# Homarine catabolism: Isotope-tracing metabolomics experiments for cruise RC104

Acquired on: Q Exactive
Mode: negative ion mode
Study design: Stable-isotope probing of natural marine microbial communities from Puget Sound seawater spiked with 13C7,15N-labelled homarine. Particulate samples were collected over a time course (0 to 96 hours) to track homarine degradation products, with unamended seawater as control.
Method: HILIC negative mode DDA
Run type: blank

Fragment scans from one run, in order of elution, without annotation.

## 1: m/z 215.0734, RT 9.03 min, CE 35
64.969 10
65.957 115
66.965 204
74.993 8
78.918 22
80.916 8
92.049 28
93.053 34
132.983 10
138.038 27
139.042 23
142.996 34
144.000 50
144.008 42
147.100 78
148.961 39
149.115 122
158.007 14
159.010 23
171.019 11
174.940 11
215.073 999

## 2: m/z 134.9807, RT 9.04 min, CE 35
51.908 42
65.013 49
74.992 48
76.090 37
76.990 57
77.009 38
78.918 50
82.040 41
93.033 37
134.981 999

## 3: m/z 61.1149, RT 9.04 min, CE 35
60.992 999

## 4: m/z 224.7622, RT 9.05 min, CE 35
78.918 35
80.916 80
224.762 999

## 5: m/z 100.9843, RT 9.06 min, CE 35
56.995 655
58.029 376
60.992 378
74.992 999
85.883 149

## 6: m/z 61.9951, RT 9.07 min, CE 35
61.987 999
61.995 233

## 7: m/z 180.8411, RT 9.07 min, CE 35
74.993 114
78.918 999
80.916 37
99.924 156
140.964 52
158.975 15
180.841 843

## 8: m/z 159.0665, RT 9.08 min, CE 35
65.013 164
74.993 125
76.990 46
77.013 13
78.918 999
80.915 28
89.013 18
90.008 30
91.029 38
93.053 34
97.065 28
106.040 171
115.075 139
117.066 12
118.040 64
119.048 50
132.056 154
132.983 15
133.051 22
144.043 19
151.038 13
159.066 232

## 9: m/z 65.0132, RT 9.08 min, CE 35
64.005 22
64.969 11
65.013 999

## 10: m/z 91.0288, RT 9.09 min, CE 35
50.002 252
59.966 30
64.018 54
65.013 20
74.990 250
75.961 34
91.029 999

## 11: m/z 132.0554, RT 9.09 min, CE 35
60.947 36
64.018 88
65.013 138
67.029 852
69.980 40
70.037 39
74.992 60
77.013 61
79.928 44
81.045 223
91.029 999
93.000 86
105.045 324
111.056 43
132.056 950

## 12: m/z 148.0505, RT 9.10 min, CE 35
65.013 297
65.890 152
74.993 999
88.895 117
92.049 394
106.040 489
106.115 132
146.097 449
148.051 978

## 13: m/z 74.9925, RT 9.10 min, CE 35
59.966 6
74.993 999

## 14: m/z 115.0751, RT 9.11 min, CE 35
58.064 50
61.903 46
62.008 45
71.013 85
71.049 110
73.039 138
74.993 267
115.075 999

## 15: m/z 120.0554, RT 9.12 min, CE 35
55.043 20
61.987 38
65.013 24
65.997 24
75.975 23
79.029 35
80.916 135
93.008 23
110.898 20
120.056 999

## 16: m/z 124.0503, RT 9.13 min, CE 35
77.078 234
79.059 310
82.028 651
82.040 835
90.921 236
122.124 228
124.050 999

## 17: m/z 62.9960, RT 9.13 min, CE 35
62.996 999

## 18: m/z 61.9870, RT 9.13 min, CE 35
61.987 999
61.995 232

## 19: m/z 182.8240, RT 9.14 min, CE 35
76.990 12
78.918 540
80.916 541
182.824 999

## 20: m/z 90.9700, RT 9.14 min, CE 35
50.002 111
59.966 22
63.893 7
64.018 26
65.013 7
74.990 162
75.961 23
76.969 9
82.985 7
90.970 999

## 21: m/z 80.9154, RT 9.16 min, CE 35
80.916 999

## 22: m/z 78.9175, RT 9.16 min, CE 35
78.918 999

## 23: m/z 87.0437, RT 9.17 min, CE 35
60.092 41
79.100 45
87.044 999

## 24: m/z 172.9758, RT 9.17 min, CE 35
52.989 28
65.013 64
67.029 54
74.993 507
90.970 208
91.029 81
105.044 59
106.040 45
119.024 82
129.091 44
131.035 42
132.056 161
132.983 999
133.984 32
146.035 78
146.072 31
154.946 580
154.959 83
172.976 865

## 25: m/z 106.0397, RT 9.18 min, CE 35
59.995 41
64.018 108
65.013 146
79.029 9
106.040 999

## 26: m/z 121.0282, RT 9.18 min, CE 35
65.013 75
65.997 253
80.058 48
80.916 999
88.958 48
93.033 257
94.992 71
116.876 48
121.028 378

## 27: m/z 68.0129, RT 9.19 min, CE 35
50.002 359
63.790 17
65.997 35
68.013 999

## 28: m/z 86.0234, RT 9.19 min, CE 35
59.001 142
64.901 146
74.003 128
83.039 142
86.023 999

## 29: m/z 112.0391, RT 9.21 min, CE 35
75.915 303
87.026 374
103.107 328
112.039 999

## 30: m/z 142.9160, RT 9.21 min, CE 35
57.972 182
64.023 267
76.990 549
80.916 999
118.985 190

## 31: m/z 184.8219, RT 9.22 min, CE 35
78.918 12
80.916 999
184.822 915

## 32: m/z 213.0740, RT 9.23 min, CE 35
63.961 102
64.969 195
65.968 14
66.965 6
92.049 26
93.053 34
136.043 27
137.046 18
141.000 32
142.004 46
146.097 8
147.100 72
148.112 15
149.115 118
156.011 16
157.015 22
213.078 999

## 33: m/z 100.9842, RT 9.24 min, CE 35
56.995 619
58.029 555
60.992 317
73.012 173
73.035 172
74.993 999
90.010 174

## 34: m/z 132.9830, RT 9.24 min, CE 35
65.013 31
67.029 14
74.990 14
74.992 94
91.029 32
92.032 18
93.000 127
106.040 28
116.022 10
132.983 999

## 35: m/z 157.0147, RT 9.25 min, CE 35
61.969 11
65.013 48
73.888 8
74.993 222
77.964 8
78.918 39
78.972 46
79.980 40
80.916 37
89.013 16
90.970 621
91.029 21
92.049 116
93.053 543
113.060 49
115.029 37
130.040 146
132.983 14
133.984 103
134.981 22
137.043 9
157.015 999

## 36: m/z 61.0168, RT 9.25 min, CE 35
60.992 999

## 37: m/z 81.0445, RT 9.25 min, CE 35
80.916 999

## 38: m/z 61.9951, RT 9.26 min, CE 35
61.987 999
61.995 234

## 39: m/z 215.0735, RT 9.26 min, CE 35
65.957 113
66.965 220
78.918 44
80.916 31
92.049 25
93.053 35
94.037 7
132.983 12
138.039 30
139.042 25
142.996 44
144.000 50
144.008 36
147.100 86
148.961 54
149.115 140
158.007 21
159.011 29
171.019 13
174.940 10
192.951 15
215.074 999

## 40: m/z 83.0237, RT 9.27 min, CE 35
64.030 5
66.958 28
79.943 5
80.999 5
83.024 999

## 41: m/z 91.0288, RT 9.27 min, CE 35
50.002 249
57.950 14
59.013 19
59.966 50
64.018 70
65.013 20
72.065 13
74.990 311
75.961 61
91.029 999

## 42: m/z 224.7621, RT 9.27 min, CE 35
78.918 32
80.916 78
224.762 999

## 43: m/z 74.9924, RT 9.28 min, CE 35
59.966 6
74.993 999

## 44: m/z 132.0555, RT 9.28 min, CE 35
65.013 135
67.029 679
74.993 66
77.013 41
81.045 177
86.981 41
91.029 999
93.000 107
105.045 361
132.056 804

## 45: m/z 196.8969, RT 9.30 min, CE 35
74.993 68
78.918 404
80.916 999
92.958 21
140.965 36
155.197 16
162.838 29
168.840 17
196.897 172

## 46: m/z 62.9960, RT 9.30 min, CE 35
62.996 999

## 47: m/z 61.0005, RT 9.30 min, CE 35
60.992 999

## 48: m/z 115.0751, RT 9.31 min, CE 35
71.013 176
71.049 69
73.040 147
74.993 230
115.075 999

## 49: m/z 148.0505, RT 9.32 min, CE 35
52.049 150
65.013 311
74.992 999
80.083 160
82.040 264
92.049 611
106.040 354
146.096 694
148.051 975

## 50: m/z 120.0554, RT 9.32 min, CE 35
61.004 32
61.987 83
77.025 30
79.029 60
80.916 119
97.051 29
101.965 27
105.032 34
120.056 999

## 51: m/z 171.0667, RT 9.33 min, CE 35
65.013 378
78.918 434
80.916 151
89.013 334
91.017 97
96.959 152
105.044 310
106.040 111
127.075 182
127.909 110
129.045 100
130.040 157
144.056 375
156.043 100
171.067 999

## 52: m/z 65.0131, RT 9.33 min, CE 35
64.005 23
64.969 15
65.013 999

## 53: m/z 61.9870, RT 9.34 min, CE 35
61.987 999
61.995 247

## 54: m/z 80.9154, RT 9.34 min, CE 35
80.916 999

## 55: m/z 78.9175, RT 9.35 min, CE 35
78.918 999

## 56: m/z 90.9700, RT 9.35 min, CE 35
50.002 80
54.020 9
59.966 30
64.018 28
65.013 15
74.989 175
75.961 10
90.970 999

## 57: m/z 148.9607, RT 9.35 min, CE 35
74.992 537
90.932 59
106.040 75
148.961 999

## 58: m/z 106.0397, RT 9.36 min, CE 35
59.995 108
63.038 13
64.018 111
65.013 118
103.919 40
106.040 999

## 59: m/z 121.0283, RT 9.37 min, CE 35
64.021 139
65.997 357
75.910 107
80.916 990
93.033 762
94.992 222
121.028 999

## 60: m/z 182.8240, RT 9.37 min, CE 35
61.987 142
78.918 572
80.916 600
182.824 999
